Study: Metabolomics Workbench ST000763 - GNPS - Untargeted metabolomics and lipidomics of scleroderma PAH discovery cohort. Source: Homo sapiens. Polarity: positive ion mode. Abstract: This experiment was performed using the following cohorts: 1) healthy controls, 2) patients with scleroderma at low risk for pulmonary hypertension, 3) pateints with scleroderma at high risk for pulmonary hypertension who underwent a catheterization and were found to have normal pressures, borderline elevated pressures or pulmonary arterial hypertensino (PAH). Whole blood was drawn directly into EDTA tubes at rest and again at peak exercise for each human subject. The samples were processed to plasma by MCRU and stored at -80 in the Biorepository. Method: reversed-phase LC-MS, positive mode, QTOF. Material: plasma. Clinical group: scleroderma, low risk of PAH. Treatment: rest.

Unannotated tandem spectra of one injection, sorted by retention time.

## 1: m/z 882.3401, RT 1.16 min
(616.1771,100) / (882.3449,26)

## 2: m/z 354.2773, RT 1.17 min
(88.0768,11) / (88.1135,100) / (98.9853,5) / (267.1715,7) / (354.2764,44)

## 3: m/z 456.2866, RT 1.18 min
(59.0634,15) / (88.1154,2) / (98.1024,3) / (156.1406,15) / (263.1304,3) / (320.9074,2) / (397.2000,10) / (438.9647,6) / (439.3492,3) / (456.2809,100)

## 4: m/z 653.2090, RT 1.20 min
(59.0647,10) / (499.2407,2) / (593.1309,4) / (615.1871,4) / (617.2595,5) / (653.2114,100)

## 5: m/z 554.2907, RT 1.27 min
(100.1157,20) / (119.0818,13) / (413.2701,100) / (455.2300,7) / (483.2566,13) / (501.3935,10) / (519.4087,15) / (537.4087,24) / (554.2921,93)

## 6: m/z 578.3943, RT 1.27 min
(184.0726,14) / (502.3291,6) / (520.3403,100) / (578.3926,12)

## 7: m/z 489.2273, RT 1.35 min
(59.0632,19) / (133.0700,2) / (209.0915,2) / (249.0986,2) / (383.1519,1) / (416.2031,6) / (428.9636,4) / (489.2267,100)

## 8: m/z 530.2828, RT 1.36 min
(83.0882,4) / (100.1136,28) / (103.0420,1) / (269.2370,2) / (317.2743,1) / (389.2704,25) / (431.1778,11) / (479.1902,2) / (530.2821,100)

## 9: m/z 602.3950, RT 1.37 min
(184.0730,9) / (544.3391,100) / (602.3886,16)

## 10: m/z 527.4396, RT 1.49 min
(59.0640,28) / (100.1146,7) / (101.1163,4) / (104.1065,9) / (184.0765,12) / (467.1967,3) / (502.3313,9) / (510.3257,24) / (518.3389,4) / (527.4469,100)

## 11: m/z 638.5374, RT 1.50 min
(100.1133,16) / (184.0746,7) / (300.2931,7) / (478.2575,4) / (496.3432,9) / (518.3130,3) / (534.2886,28) / (539.4330,3) / (578.3848,8) / (638.5307,100)

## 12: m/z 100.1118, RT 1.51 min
(55.0575,100) / (83.0875,79) / (100.1143,73)

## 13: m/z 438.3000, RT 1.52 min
(83.0876,10) / (100.1122,61) / (247.2437,4) / (339.1945,5) / (385.3148,3) / (403.3161,11) / (421.3464,5) / (438.3042,100)

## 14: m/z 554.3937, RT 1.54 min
(184.0735,17) / (478.3286,7) / (496.3403,100) / (554.3915,13)

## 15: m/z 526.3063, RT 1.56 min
(100.1139,5) / (104.1088,8) / (385.2727,20) / (526.3128,100)

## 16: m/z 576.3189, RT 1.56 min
(100.1122,7) / (183.0444,8) / (229.0020,31) / (379.1026,5) / (435.1713,91) / (437.2043,4) / (459.2489,11) / (477.2222,76) / (518.3260,28) / (576.3268,100)

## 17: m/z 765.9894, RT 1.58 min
(459.2511,28) / (518.3231,100) / (765.9913,26)

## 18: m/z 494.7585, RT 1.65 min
(88.1143,100) / (183.0440,13) / (184.0717,28) / (228.9933,11) / (229.0056,30) / (435.1645,48) / (435.1834,34) / (477.2169,48) / (477.2858,11) / (478.3317,22)

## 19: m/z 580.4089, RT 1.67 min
(184.0734,16) / (504.3451,6) / (522.3551,100) / (580.4066,19)

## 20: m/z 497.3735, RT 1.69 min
(104.1078,20) / (105.1103,6) / (124.9995,7) / (184.0732,100) / (185.0762,27) / (314.2716,5) / (479.3335,48)

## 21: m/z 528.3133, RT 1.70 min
(104.1080,23) / (161.0167,5) / (339.2914,6) / (387.2898,44) / (431.1782,9) / (469.2876,100) / (478.3139,18)

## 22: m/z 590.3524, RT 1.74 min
(100.1123,5) / (165.0309,4) / (183.0411,11) / (229.0027,28) / (379.1100,9) / (435.1713,100) / (491.2331,49)

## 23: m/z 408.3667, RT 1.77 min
(100.1108,5) / (133.0842,3) / (149.0226,17) / (157.0965,3) / (195.1244,16) / (309.2025,6) / (319.2045,3) / (363.3005,3) / (363.3179,16) / (408.3699,100)

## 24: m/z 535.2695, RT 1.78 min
(59.0625,17) / (119.0851,7) / (120.0966,1) / (414.9633,4) / (518.2345,1) / (518.2576,11) / (535.2733,100)

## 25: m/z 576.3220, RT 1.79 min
(100.1123,13) / (165.0341,6) / (183.0407,11) / (229.0023,35) / (271.0508,5) / (379.1071,11) / (417.1548,4) / (435.1718,100) / (477.2172,89) / (576.3219,95)

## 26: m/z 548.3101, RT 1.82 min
(104.1084,3) / (119.0843,5) / (159.1276,3) / (162.9572,3) / (184.0725,16) / (263.1359,2) / (489.2318,21) / (530.3641,3) / (531.2775,14) / (548.3109,100)

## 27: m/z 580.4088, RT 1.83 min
(184.0740,12) / (504.3450,7) / (522.3563,100) / (580.4078,13)

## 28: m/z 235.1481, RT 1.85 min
(179.1020,9) / (202.0754,8) / (205.1002,52) / (218.0993,5) / (220.1280,100) / (235.1481,70)

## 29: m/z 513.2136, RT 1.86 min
(457.1521,100) / (513.2147,34)

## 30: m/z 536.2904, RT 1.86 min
(117.0092,4) / (147.0215,6) / (165.0310,10) / (183.0390,4) / (229.0021,33) / (281.0549,7) / (379.1167,10) / (435.1686,100) / (491.2232,14) / (491.2517,11)
